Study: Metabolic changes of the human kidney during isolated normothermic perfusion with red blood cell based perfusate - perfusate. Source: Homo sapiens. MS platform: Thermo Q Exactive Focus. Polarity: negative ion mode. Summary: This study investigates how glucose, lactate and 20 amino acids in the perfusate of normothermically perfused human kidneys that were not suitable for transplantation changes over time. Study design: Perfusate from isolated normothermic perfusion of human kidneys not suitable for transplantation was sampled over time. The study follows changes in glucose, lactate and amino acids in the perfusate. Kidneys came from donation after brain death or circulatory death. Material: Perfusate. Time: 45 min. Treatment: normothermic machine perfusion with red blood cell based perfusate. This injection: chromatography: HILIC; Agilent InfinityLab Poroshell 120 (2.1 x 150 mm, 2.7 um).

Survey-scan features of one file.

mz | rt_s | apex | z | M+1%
144.970 | 201 | 1.1e6 | - | -
94.925 | 201 | 9.4e5 | - | -
123.949 | 201 | 5.6e5 | - | -
108.920 | 201 | 3.4e5 | - | -
87.973 | 201 | 1.1e6 | - | -
89.970 | 201 | 8.2e5 | - | -
171.008 | 202 | 2.4e6 | - | -
197.973 | 204 | 9.7e5 | - | -
125.946 | 205 | 6.0e5 | - | -
198.954 | 207 | 4.3e5 | - | -
252.941 | 210 | 4.4e5 | - | -
208.935 | 211 | 4.9e5 | - | -
330.919 | 211 | 4.2e5 | 1 | 25
158.939 | 214 | 8.5e5 | - | -
166.835 | 217 | 3.9e5 | - | -
164.839 | 217 | 8.8e5 | - | -
162.842 | 217 | 8.5e5 | - | -
220.971 | 218 | 6.3e5 | - | -
490.996 | 218 | 6.3e5 | - | -
203.129 | 218 | 5.2e5 | - | -
238.913 | 218 | 3.4e5 | - | -
148.028 | 219 | 5.4e6 | - | -
150.025 | 220 | 1.9e6 | - | -
96.970 | 220 | 1.2e6 | - | -
98.967 | 220 | 4.7e5 | - | -
174.964 | 220 | 6.6e5 | 1 | 12
159.939 | 220 | 4.5e5 | - | -
489.000 | 221 | 1.4e6 | - | -
321.041 | 221 | 8.2e5 | - | -
165.019 | 222 | 1.1e6 | - | -
160.935 | 223 | 1.6e6 | - | -
131.071 | 226 | 8.6e6 | 1 | 6
146.046 | 235 | 3.9e5 | 1 | 7
135.971 | 236 | 4.1e5 | - | -
112.052 | 240 | 1.1e7 | 1 | 4
136.892 | 240 | 4.3e6 | - | -
132.900 | 240 | 8.4e5 | - | -
175.047 | 241 | 4.0e5 | - | -
135.895 | 242 | 1.6e6 | - | -
137.892 | 242 | 3.6e5 | - | -
134.895 | 243 | 1.5e7 | - | -
119.947 | 244 | 4.9e5 | - | -
125.024 | 247 | 6.0e5 | - | -
199.038 | 251 | 4.2e5 | 1 | 7
178.051 | 255 | 3.2e5 | - | -
115.007 | 256 | 1.1e6 | - | -
146.966 | 264 | 2.4e6 | - | -
133.077 | 289 | 4.1e5 | - | -
158.072 | 323 | 9.3e5 | - | -
147.093 | 324 | 1.2e6 | - | -
146.983 | 324 | 5.8e5 | - | -
89.047 | 326 | 3.1e5 | - | -
89.002 | 330 | 3.2e5 | - | -
185.012 | 331 | 4.0e5 | - | -
288.986 | 332 | 3.2e5 | - | -
89.046 | 334 | 3.3e5 | - | -
187.042 | 335 | 2.5e7 | 1 | 6
186.045 | 335 | 5.9e6 | - | -
201.038 | 335 | 2.0e6 | - | -
90.027 | 335 | 3.4e6 | - | -
89.024 | 337 | 1.0e8 | - | -
179.056 | 337 | 3.6e6 | - | -
171.027 | 337 | 1.1e6 | - | -
91.028 | 337 | 6.3e5 | - | -
376.110 | 341 | 4.9e5 | - | -
243.899 | 380 | 7.0e5 | - | -
133.077 | 380 | 4.1e5 | - | -
201.057 | 399 | 3.2e5 | - | -
115.007 | 403 | 1.0e6 | - | -
103.040 | 408 | 2.5e6 | 1 | 4
73.029 | 437 | 8.2e5 | - | -
277.073 | 441 | 6.3e5 | - | -
216.036 | 458 | 6.8e5 | - | -
225.061 | 460 | 7.2e5 | 1 | 8
367.105 | 461 | 1.2e6 | - | -
278.981 | 461 | 8.9e5 | 1 | 12
215.033 | 464 | 1.0e7 | - | -
217.030 | 464 | 3.4e6 | - | -
243.055 | 465 | 3.7e5 | - | -
113.024 | 467 | 8.5e5 | - | -
101.024 | 467 | 8.4e5 | 1 | 5
242.052 | 467 | 5.9e6 | - | -
222.077 | 467 | 4.3e5 | - | -
71.014 | 469 | 3.5e5 | - | -
179.056 | 470 | 1.2e7 | 1 | 7
239.077 | 470 | 7.8e6 | 1 | 9
161.045 | 470 | 1.5e6 | - | -
143.035 | 470 | 8.8e5 | 1 | 6
121.031 | 470 | 3.5e5 | - | -
359.119 | 470 | 9.4e5 | 1 | 14
264.072 | 470 | 3.2e5 | 1 | 11
246.121 | 475 | 3.9e5 | - | -
158.939 | 476 | 4.5e5 | - | -
269.088 | 478 | 6.8e5 | 1 | 11
368.124 | 478 | 5.9e5 | - | -
121.031 | 480 | 3.4e5 | - | -
71.014 | 480 | 3.3e5 | - | -
121.031 | 482 | 3.5e5 | 1 | 6
369.121 | 483 | 2.4e6 | - | -
84.009 | 484 | 3.7e5 | - | -
